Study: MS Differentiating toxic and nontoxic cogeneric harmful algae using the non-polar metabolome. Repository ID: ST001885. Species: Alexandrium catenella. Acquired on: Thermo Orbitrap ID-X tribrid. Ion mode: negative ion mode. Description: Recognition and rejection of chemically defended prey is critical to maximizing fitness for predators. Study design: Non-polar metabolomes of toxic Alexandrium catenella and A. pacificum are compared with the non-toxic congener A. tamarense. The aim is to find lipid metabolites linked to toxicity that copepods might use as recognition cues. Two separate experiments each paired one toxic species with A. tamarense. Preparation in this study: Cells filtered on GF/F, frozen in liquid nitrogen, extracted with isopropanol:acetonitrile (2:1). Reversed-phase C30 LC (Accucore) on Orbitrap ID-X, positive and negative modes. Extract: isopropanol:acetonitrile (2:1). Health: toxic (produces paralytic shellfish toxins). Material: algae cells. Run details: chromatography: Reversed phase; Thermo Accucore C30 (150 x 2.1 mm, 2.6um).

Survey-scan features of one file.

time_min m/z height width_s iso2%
2.58 898.554 7.7e4 4 -
2.59 685.407 2.4e5 4 -
2.59 641.380 2.1e5 3 -
2.59 574.414 1.8e5 3 -
2.59 675.424 1.5e5 3 55
2.59 761.467 1.3e5 3 -
2.59 772.558 1.2e5 4 -
2.59 982.218 1.1e5 3 -
2.59 671.328 1.1e5 2 -
2.59 484.365 1.1e5 3 -
2.59 964.928 1.1e5 3 -
2.59 1000.516 9.5e4 4 -
2.59 641.427 8.7e4 3 -
2.60 655.421 4.4e5 3 -
2.60 872.536 3.7e5 3 -
2.60 783.457 2.8e5 3 -
2.60 173.435 2.4e5 4 -
2.60 709.432 2.3e5 4 -
2.60 1091.578 2.3e5 2 -
2.60 839.564 2.2e5 5 -
2.60 889.584 1.4e5 2 -
2.60 1326.658 1.3e5 2 -
2.60 655.396 1.2e5 7 -
2.60 967.570 1.2e5 3 -
2.60 701.427 1.0e5 3 -
2.60 639.447 9.6e4 4 -
2.60 828.549 9.3e4 4 -
2.60 1045.588 9.0e4 3 -
2.60 423.384 3.4e5 3 -
2.60 810.516 2.1e5 3 -
2.60 495.370 1.6e5 3 -
2.60 678.495 1.5e5 3 -
2.60 853.580 1.5e5 4 -
2.60 928.499 1.3e5 6 -
2.60 829.532 1.2e5 3 -
2.60 479.375 1.1e5 5 -
2.60 819.490 8.0e4 8 -
2.61 767.451 3.0e5 3 -
2.61 459.363 2.8e5 3 -
2.61 879.494 2.4e5 4 -
2.61 477.344 1.8e5 4 -
2.61 1033.575 1.7e5 6 -
2.61 812.553 1.2e5 3 -
2.61 767.511 1.1e5 4 -
2.61 1325.655 9.6e4 3 -
2.61 425.400 9.6e4 3 -
2.61 693.437 8.6e4 4 -
2.61 754.548 8.3e4 2 -
2.61 1002.515 8.2e4 3 -
2.62 475.328 3.7e5 4 -
2.62 1009.208 2.3e5 3 -
2.62 870.596 2.3e5 3 -
2.62 683.428 1.4e5 4 -
2.62 761.488 1.3e5 5 -
2.62 299.259 1.2e5 7 -
2.62 469.030 9.9e4 12 -
2.62 685.489 8.7e4 9 -
2.62 495.443 8.4e4 4 -
2.62 543.316 8.2e4 2 -
2.63 375.315 3.9e5 3 -
2.63 1162.920 3.5e5 3 -
2.63 159.975 2.3e5 3 -
2.63 664.479 2.2e5 4 -
2.63 705.399 1.8e5 4 -
2.63 731.175 1.6e5 3 -
2.63 377.312 1.4e5 2 -
2.63 453.395 1.4e5 3 -
2.63 600.430 1.3e5 6 -
2.63 871.487 1.2e5 4 -
2.63 499.322 1.2e5 2 -
2.63 844.580 1.2e5 3 -
2.63 156.981 1.1e5 4 -
2.63 313.079 9.2e4 4 -
2.63 913.509 9.1e4 7 -
2.63 463.311 9.1e4 5 -
2.64 165.041 9.3e4 2 -
2.64 694.490 7.8e4 6 -
2.65 992.522 2.9e5 5 -
2.65 643.406 1.5e5 4 -
2.65 1014.535 1.4e5 4 -
2.65 811.464 1.1e5 8 -
2.66 721.420 2.6e5 4 -
2.66 966.917 1.4e5 4 -
2.66 984.261 1.3e5 4 -
2.66 585.400 1.1e5 5 -
2.66 755.474 9.9e4 4 -
2.66 985.278 8.4e4 4 -
2.67 173.436 2.4e5 3 -
2.67 255.233 1.4e5 5 -
2.67 902.549 1.4e5 4 -
2.67 1046.529 8.8e4 7 -
2.67 681.400 8.2e4 4 -
2.68 667.479 1.5e5 7 -
2.68 597.391 1.5e5 5 -
2.68 1327.670 1.1e5 6 -
2.68 936.606 1.0e5 6 -
2.68 669.422 9.0e4 4 -
2.69 929.511 3.4e5 5 -
2.69 465.305 3.3e5 4 -
2.69 735.449 2.0e5 7 -
